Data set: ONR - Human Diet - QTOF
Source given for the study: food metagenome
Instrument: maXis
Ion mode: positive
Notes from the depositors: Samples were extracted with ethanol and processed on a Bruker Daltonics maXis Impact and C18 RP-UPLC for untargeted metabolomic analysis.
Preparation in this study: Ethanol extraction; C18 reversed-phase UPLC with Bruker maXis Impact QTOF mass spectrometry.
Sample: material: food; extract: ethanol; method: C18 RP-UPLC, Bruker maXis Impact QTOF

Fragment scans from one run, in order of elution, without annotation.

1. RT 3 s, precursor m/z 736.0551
tall, over 25%: 622.0320, 644.0104. medium, 5 to 25%: 115.0387, 131.0014, 149.0105, 377.0178, 602.0263, 623.0358, 645.0140. short, up to 5%: 116.0439, 150.0146, 223.0532, 376.7050.

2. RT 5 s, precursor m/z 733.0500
tall, over 25%: 622.0287, 644.0101. medium, 5 to 25%: 115.0367, 131.0013, 149.0116, 377.0151, 623.0179, 645.0137. short, up to 5%: 602.0270.

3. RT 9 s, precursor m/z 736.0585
tall, over 25%: 131.0022, 622.0276, 644.0120. medium, 5 to 25%: 115.0395, 149.0108, 377.0154, 602.0247, 623.0307, 645.0120. short, up to 5%: 167.0208.

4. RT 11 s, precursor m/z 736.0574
tall, over 25%: 622.0266, 644.0087. medium, 5 to 25%: 115.0375, 131.0018, 149.0135, 377.0183, 602.0237, 623.0215, 645.0098. short, up to 5%: 112.9913, 167.0237.

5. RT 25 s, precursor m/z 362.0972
tall, over 25%: 185.0422, 203.0523. medium, 5 to 25%: 127.0396, 158.9980, 170.9977, 191.0382, 200.0439, 219.0167, 261.0276. short, up to 5%: 85.0293, 145.0500, 182.0325, 201.0063, 204.0573, 279.0374.

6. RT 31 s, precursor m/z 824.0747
tall, over 25%: 203.0527, 644.0093. medium, 5 to 25%: 204.0564, 365.1066. short, up to 5%: 479.0446, 645.0103.

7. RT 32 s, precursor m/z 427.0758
tall, over 25%: 140.0686, 170.9965, 182.9962, 201.0080, 219.0169, 261.0290, 279.0374. medium, 5 to 25%: 127.0376, 144.9812, 158.9969, 161.0138, 177.0069, 182.0323, 185.0415, 189.0061, 200.0442, 203.0543, 237.0276, 243.0187, 273.0301, 291.0405, 365.1061.

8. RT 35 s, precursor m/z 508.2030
tall, over 25%: 120.0810, 166.0863. medium, 5 to 25%: 121.0840, 149.0595, 167.0895. short, up to 5%: 131.0487.

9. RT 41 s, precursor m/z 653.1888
tall, over 25%: 311.0730, 365.1066. medium, 5 to 25%: 149.0217, 203.0536, 312.0782, 327.0358, 366.1140. short, up to 5%: 185.0422, 313.0783.

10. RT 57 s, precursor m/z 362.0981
tall, over 25%: 185.0415, 203.0526. medium, 5 to 25%: 127.0396, 158.9971, 200.0437. short, up to 5%: 97.0285, 161.0296, 182.0334, 191.0377, 216.1096, 243.0193.

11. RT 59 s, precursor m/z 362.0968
tall, over 25%: 185.0412, 203.0529. medium, 5 to 25%: 85.0267, 127.0393, 158.9969, 191.0390, 200.0428, 201.0058, 204.0540, 219.0148, 279.0391. short, up to 5%: 137.0222, 170.9963, 182.9967.

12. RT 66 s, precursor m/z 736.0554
tall, over 25%: 622.0261, 644.0121. medium, 5 to 25%: 115.0361, 131.0021, 149.0154, 167.0216, 365.1075, 377.0178, 602.0257, 623.0245, 645.0149, 646.0178.

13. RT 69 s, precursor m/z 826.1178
tall, over 25%: 188.0708, 622.0298. medium, 5 to 25%: 203.0526, 205.0982, 623.0310, 644.0108. short, up to 5%: 189.0747.

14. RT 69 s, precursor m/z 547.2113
tall, over 25%: 188.0713, 205.0972. medium, 5 to 25%: 146.0615, 189.0731, 206.1021. short, up to 5%: 261.0284.

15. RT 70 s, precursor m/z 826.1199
tall, over 25%: 188.0709, 622.0297. medium, 5 to 25%: 203.0532, 205.0977, 623.0316, 644.0086. short, up to 5%: 189.0742.

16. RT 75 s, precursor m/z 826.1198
tall, over 25%: 188.0703, 622.0289. medium, 5 to 25%: 203.0520, 205.0972, 623.0309. short, up to 5%: 146.0608, 189.0744, 644.0144.

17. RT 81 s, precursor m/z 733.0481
tall, over 25%: 622.0291, 644.0112. medium, 5 to 25%: 115.0362, 131.0007, 149.0143, 167.0247, 377.0140, 623.0250, 645.0168. short, up to 5%: 602.0245.

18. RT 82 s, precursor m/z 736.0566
tall, over 25%: 622.0331, 644.0104. medium, 5 to 25%: 115.0381, 131.0026, 149.0128, 377.0145, 602.0253, 645.0107. short, up to 5%: 623.0245.

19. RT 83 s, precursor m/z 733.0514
tall, over 25%: 622.0314, 644.0099. medium, 5 to 25%: 115.0376, 131.0022, 149.0115, 377.0143, 623.0439, 645.0214.

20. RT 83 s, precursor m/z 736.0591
tall, over 25%: 622.0282, 644.0096. medium, 5 to 25%: 115.0369, 131.0015, 149.0135, 377.0197, 645.0130. short, up to 5%: 167.0239, 602.0276, 623.0327, 646.0106, 677.9874.

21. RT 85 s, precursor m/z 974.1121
tall, over 25%: 353.0847. medium, 5 to 25%: 185.0414, 354.0886. short, up to 5%: 365.1079, 644.0101.

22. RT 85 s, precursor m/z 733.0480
tall, over 25%: 622.0294, 644.0114. medium, 5 to 25%: 115.0366, 131.0027, 149.0112, 377.0190, 582.0219, 623.0355, 645.0135.

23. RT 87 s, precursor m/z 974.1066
tall, over 25%: 353.0851. medium, 5 to 25%: 185.0423, 354.0914. short, up to 5%: 353.0449, 355.0927.

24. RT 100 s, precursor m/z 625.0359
tall, over 25%: 622.0293. medium, 5 to 25%: 540.0064, 623.0320. short, up to 5%: 477.9898, 558.0179.

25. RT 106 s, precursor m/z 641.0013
tall, over 25%: 602.0186, 622.0237.

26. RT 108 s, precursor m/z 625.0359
tall, over 25%: 622.0288. medium, 5 to 25%: 540.0062, 623.0318. short, up to 5%: 477.9897, 558.0166.

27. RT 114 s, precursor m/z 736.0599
tall, over 25%: 622.0295, 644.0095. medium, 5 to 25%: 115.0380, 131.0021, 149.0103, 623.0259, 645.0153. short, up to 5%: 377.0186, 386.0223, 643.9494.

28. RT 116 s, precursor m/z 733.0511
tall, over 25%: 622.0302, 644.0120. medium, 5 to 25%: 115.0376, 131.0004, 149.0104, 377.0174, 623.0350, 645.0055. short, up to 5%: 153.1200, 167.0241.

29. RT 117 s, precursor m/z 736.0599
tall, over 25%: 622.0302, 644.0113. medium, 5 to 25%: 115.0366, 131.0011, 149.0123, 623.0336, 645.0093. short, up to 5%: 167.0220, 223.0535, 377.0155, 602.0204, 643.9191.

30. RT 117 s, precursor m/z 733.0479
tall, over 25%: 622.0295, 644.0119. medium, 5 to 25%: 115.0368, 131.0005, 149.0126, 377.0148, 602.0259, 645.0137. short, up to 5%: 386.0244.

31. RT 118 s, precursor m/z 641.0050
tall, over 25%: 602.0209, 622.0213.

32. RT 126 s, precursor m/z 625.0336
tall, over 25%: 622.0287. medium, 5 to 25%: 540.0068, 623.0324. short, up to 5%: 477.9900, 558.0172.

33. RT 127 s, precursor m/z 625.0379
tall, over 25%: 622.0285. medium, 5 to 25%: 477.9897, 540.0057, 623.0318. short, up to 5%: 393.9710, 558.0173.

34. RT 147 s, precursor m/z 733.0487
tall, over 25%: 622.0267, 644.0111. medium, 5 to 25%: 115.0368, 131.0034, 149.0122, 623.0363, 645.0084. short, up to 5%: 377.0161, 602.0251.

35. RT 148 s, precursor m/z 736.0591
tall, over 25%: 622.0293, 644.0100. medium, 5 to 25%: 115.0362, 131.0011, 149.0118, 377.0239, 623.0305, 645.0181. short, up to 5%: 646.0162.

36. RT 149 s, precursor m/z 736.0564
tall, over 25%: 622.0270, 644.0094. medium, 5 to 25%: 115.0380, 131.0005, 149.0127, 377.0144, 623.0333, 645.0129. short, up to 5%: 167.0209.

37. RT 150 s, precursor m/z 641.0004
tall, over 25%: 602.0271. medium, 5 to 25%: 622.0276.

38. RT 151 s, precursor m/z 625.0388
tall, over 25%: 622.0288. medium, 5 to 25%: 540.0059, 623.0317. short, up to 5%: 477.9886, 558.0163.

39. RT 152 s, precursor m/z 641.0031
tall, over 25%: 140.0685, 602.0189, 603.0155.

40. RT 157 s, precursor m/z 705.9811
tall, over 25%: 644.0097, 705.9803. medium, 5 to 25%: 288.9232, 602.0226, 603.0259, 645.0201.

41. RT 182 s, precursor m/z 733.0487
tall, over 25%: 622.0257, 644.0101. medium, 5 to 25%: 115.0373, 131.0021, 149.0118, 377.0134, 602.0378, 645.0081. short, up to 5%: 386.0131, 697.9901.

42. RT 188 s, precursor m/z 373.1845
tall, over 25%: 373.1826. medium, 5 to 25%: 100.9736, 120.9768, 131.0009, 136.0632, 203.0529, 227.9234, 229.9190, 247.9316, 303.1445.

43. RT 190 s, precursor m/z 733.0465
tall, over 25%: 131.0023, 622.0271, 644.0107. medium, 5 to 25%: 149.0117, 377.0194, 602.0212, 623.0335, 645.0090. short, up to 5%: 377.1687, 677.9915.

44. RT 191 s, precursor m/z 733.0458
tall, over 25%: 131.0013, 622.0285, 644.0081. medium, 5 to 25%: 115.0352, 149.0128, 377.0151, 602.0237, 623.0287, 645.0121. short, up to 5%: 386.0233, 620.7968.

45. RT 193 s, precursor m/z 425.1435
tall, over 25%: 131.0024, 425.1414. medium, 5 to 25%: 149.0128, 167.0242. short, up to 5%: 112.9921, 140.0697, 220.9368, 257.1027.

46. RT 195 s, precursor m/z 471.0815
tall, over 25%: 164.9859, 182.9967, 201.0069, 327.0394, 351.0389. medium, 5 to 25%: 98.9755, 109.0298, 158.9958, 165.9886, 177.0064, 202.0081, 219.0174, 225.0061, 243.0201, 261.0208, 269.0384, 309.0302, 328.0397, 333.0235, 345.0502, 352.0439, 369.0488.

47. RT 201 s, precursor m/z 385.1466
tall, over 25%: 385.1477. medium, 5 to 25%: 223.0962.

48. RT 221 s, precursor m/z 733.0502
tall, over 25%: 131.0019, 149.0116, 377.0168, 622.0276, 644.0103. medium, 5 to 25%: 115.0358, 418.8903, 599.1440, 623.0363.

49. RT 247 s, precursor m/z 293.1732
tall, over 25%: 293.1718. medium, 5 to 25%: 82.9455, 131.0003, 136.0621.

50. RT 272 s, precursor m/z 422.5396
tall, over 25%: 131.0020, 149.0125, 289.0539. medium, 5 to 25%: 80.9499.

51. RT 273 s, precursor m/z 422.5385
tall, over 25%: 131.0019, 149.0126. medium, 5 to 25%: 98.9761, 112.9922, 167.0244, 377.0217, 393.9654.

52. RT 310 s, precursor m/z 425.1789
tall, over 25%: 289.0522, 381.1858, 425.1788. medium, 5 to 25%: 131.0012, 149.0110, 203.0524, 245.0640, 287.0389, 339.1761, 355.1433, 382.1954. short, up to 5%: 161.1326, 220.9380, 227.0518, 271.0432, 288.0430, 373.9711.

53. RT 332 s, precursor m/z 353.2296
tall, over 25%: 351.2137, 353.2311. medium, 5 to 25%: 130.9998. short, up to 5%: 163.0122.

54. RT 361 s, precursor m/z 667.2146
tall, over 25%: 667.2158. medium, 5 to 25%: 121.0289, 291.1023, 323.1281, 391.1546, 483.1437, 529.1822, 622.0301. short, up to 5%: 122.0324, 137.0596, 143.0108, 175.0717, 263.1032, 292.1057, 311.1334, 324.1335, 325.1372, 392.1608, 484.1463, 530.1871, 623.0291.

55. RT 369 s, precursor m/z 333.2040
tall, over 25%: 333.2031. medium, 5 to 25%: 91.0560, 128.0636, 155.0849, 211.0625, 227.0964, 229.0750, 245.1086, 247.0869. short, up to 5%: 79.0543, 93.0691, 105.0709, 195.0698, 195.0975, 199.0630, 205.0709, 213.0780, 217.0759, 230.0761, 231.0949, 251.0784, 263.1174.

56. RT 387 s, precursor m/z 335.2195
tall, over 25%: 335.2178. medium, 5 to 25%: 229.0739. short, up to 5%: 79.0539, 93.0732, 107.0878, 112.9918, 195.1014, 208.1348, 211.0619, 212.0661, 213.0776, 230.0792, 231.0877, 233.0694, 247.0847, 248.0934, 259.0829, 263.1029, 276.2318, 277.1024, 294.2405, 333.1722.

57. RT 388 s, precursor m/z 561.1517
tall, over 25%: 107.0494, 131.0493, 263.1071. medium, 5 to 25%: 108.0528, 121.0296, 132.0545, 169.0652, 235.1119, 236.1150, 245.0925, 264.1109, 285.0886, 423.1211. short, up to 5%: 154.0385, 170.0683, 220.0863, 247.0712, 286.0897.

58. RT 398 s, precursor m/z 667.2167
tall, over 25%: 147.0437, 161.0610, 179.0706, 207.1020. medium, 5 to 25%: 121.0288, 147.0754, 151.0728, 157.0663, 163.0764, 175.0735, 176.0797, 180.0733, 189.0942, 190.0922, 208.1058, 229.0892, 291.0974, 323.1344, 529.1750, 622.0289, 667.2264. short, up to 5%: 360.1719.

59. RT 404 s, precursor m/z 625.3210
tall, over 25%: 622.0286, 623.0311. medium, 5 to 25%: 540.0057. short, up to 5%: 393.9709, 475.9938, 477.9898, 558.0159.

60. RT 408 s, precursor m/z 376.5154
tall, over 25%: 255.2342, 315.1636, 333.1734. medium, 5 to 25%: 80.9487, 102.0914, 131.0001, 185.0486, 228.9612, 267.1069, 316.1699, 339.1866, 351.1819. short, up to 5%: 191.0747, 291.1174.

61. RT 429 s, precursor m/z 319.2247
tall, over 25%: 317.1799. medium, 5 to 25%: 97.9680, 110.9764, 117.0708, 128.9866, 147.0005, 208.0630, 251.1240, 273.1135, 277.1116, 301.2123, 315.1602, 319.2240.

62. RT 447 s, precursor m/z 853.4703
tall, over 25%: 853.4706. medium, 5 to 25%: 155.0116, 239.2393, 283.0198, 313.2729, 393.2378. short, up to 5%: 140.0691, 465.2823.

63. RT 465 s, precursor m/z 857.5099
tall, over 25%: 283.0181. medium, 5 to 25%: 226.9496, 284.0256, 471.2863, 575.5028, 576.5049, 578.5242, 601.5043, 603.5299, 855.4756, 857.5176.
